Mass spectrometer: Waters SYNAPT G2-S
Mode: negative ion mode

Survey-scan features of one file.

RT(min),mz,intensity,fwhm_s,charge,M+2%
13.26,323.221,1.9e2,15,-,-
13.26,759.615,1.8e2,14,-,-
13.26,344.874,1.4e2,12,-,-
13.26,240.833,1.4e2,13,-,-
13.26,165.041,1.3e2,9,-,-
13.26,228.904,1.2e2,12,-,-
13.27,138.020,4.1e2,11,-,-
13.27,873.689,2.0e2,6,-,-
13.27,645.529,1.6e2,9,-,-
13.27,179.055,1.1e2,10,-,-
13.29,691.535,2.9e2,7,-,-
13.29,309.003,2.0e2,8,-,-
13.29,128.011,2.0e2,10,-,-
13.29,117.151,1.5e2,13,-,-
13.29,188.101,1.4e2,10,-,-
13.31,128.929,2.6e2,8,-,-
13.31,218.006,2.2e2,6,-,-
13.31,275.887,2.1e2,6,-,-
13.31,201.039,2.0e2,9,-,-
13.31,400.737,1.4e2,8,-,-
13.33,144.045,2.6e2,47,-,-
13.33,128.035,2.6e2,6,-,-
13.33,158.939,2.0e2,8,-,-
13.33,291.876,1.8e2,12,-,-
13.33,146.985,1.6e2,4,-,-
13.33,911.673,1.5e2,16,-,-
13.33,224.999,1.4e2,10,-,-
13.34,232.924,3.4e2,13,-,-
13.34,172.958,2.9e2,8,-,-
13.34,125.929,2.7e2,4,-,-
13.34,379.755,2.2e2,7,-,-
13.34,93.035,2.2e2,5,-,-
13.34,177.896,1.9e2,7,-,-
13.36,98.941,5.6e2,5,-,-
13.36,154.948,5.3e2,17,-,-
13.39,236.842,5.3e2,9,-,-
13.39,333.135,4.7e2,6,-,-
13.41,224.839,3.8e2,10,-,-
13.41,298.789,3.6e2,9,-,-
13.42,379.750,5.9e2,8,-,-
13.42,514.283,5.5e2,6,-,-
13.42,183.857,5.5e2,4,-,-
13.42,284.841,4.8e2,10,-,-
13.44,518.668,5.9e2,7,-,-
13.44,376.758,4.6e2,6,-,-
13.44,220.846,4.4e2,10,-,-
13.46,176.860,7.0e2,5,-,-
13.46,380.752,6.1e2,10,-,-
13.46,286.800,3.7e2,5,-,-
13.47,284.802,7.1e2,6,-,-
13.47,196.904,6.8e2,24,-,-
13.47,354.827,4.7e2,12,-,-
13.47,159.893,4.6e2,7,-,-
13.47,372.808,2.7e2,8,-,-
13.47,468.720,2.4e2,7,-,-
13.49,287.611,5.4e2,7,-,-
13.49,301.808,4.8e2,9,-,-
13.49,306.822,4.4e2,5,-,-
13.49,416.737,4.2e2,4,-,-
13.49,161.909,3.7e2,4,-,-
13.49,178.903,2.6e2,10,-,-
13.49,356.824,2.6e2,7,-,-
13.49,191.919,2.5e2,7,-,-
13.51,250.840,7.2e2,11,-,-
13.51,346.814,6.9e2,8,-,-
13.51,504.772,5.4e2,10,-,-
13.51,430.804,5.3e2,11,-,-
13.51,238.077,5.2e2,9,-,-
13.51,184.877,5.2e2,14,-,-
13.51,172.886,5.0e2,13,-,-
13.51,384.767,5.0e2,8,-,-
13.51,358.768,4.9e2,5,-,-
13.51,414.802,4.6e2,8,-,-
13.51,334.840,3.7e2,13,-,-
13.51,316.871,2.7e2,8,-,-
13.51,269.868,2.2e2,8,-,-
13.51,187.942,1.9e2,5,-,-
13.53,196.869,7.0e2,9,-,-
13.53,258.085,6.6e2,9,-,-
13.53,224.061,5.3e2,12,-,-
13.53,362.818,3.8e2,8,-,-
13.53,572.758,3.6e2,11,-,-
13.53,640.748,3.0e2,12,-,-
13.53,402.827,2.5e2,10,-,-
13.54,184.916,5.0e2,12,-,-
13.54,154.948,4.5e2,13,-,-
13.54,344.875,3.8e2,11,-,-
13.54,246.075,3.7e2,12,-,-
13.54,232.925,3.3e2,6,-,-
13.54,344.815,3.3e2,10,-,-
13.54,470.816,2.9e2,10,-,-
13.54,394.789,2.7e2,10,-,-
13.54,452.756,2.7e2,7,-,-
13.54,324.139,2.5e2,8,-,-
13.54,308.099,2.3e2,9,-,-
13.57,400.830,6.3e2,11,-,-
13.57,178.051,3.5e2,11,-,-
13.57,89.025,3.5e2,9,-,-
13.57,332.880,3.1e2,10,-,-
13.57,552.745,3.1e2,10,-,-
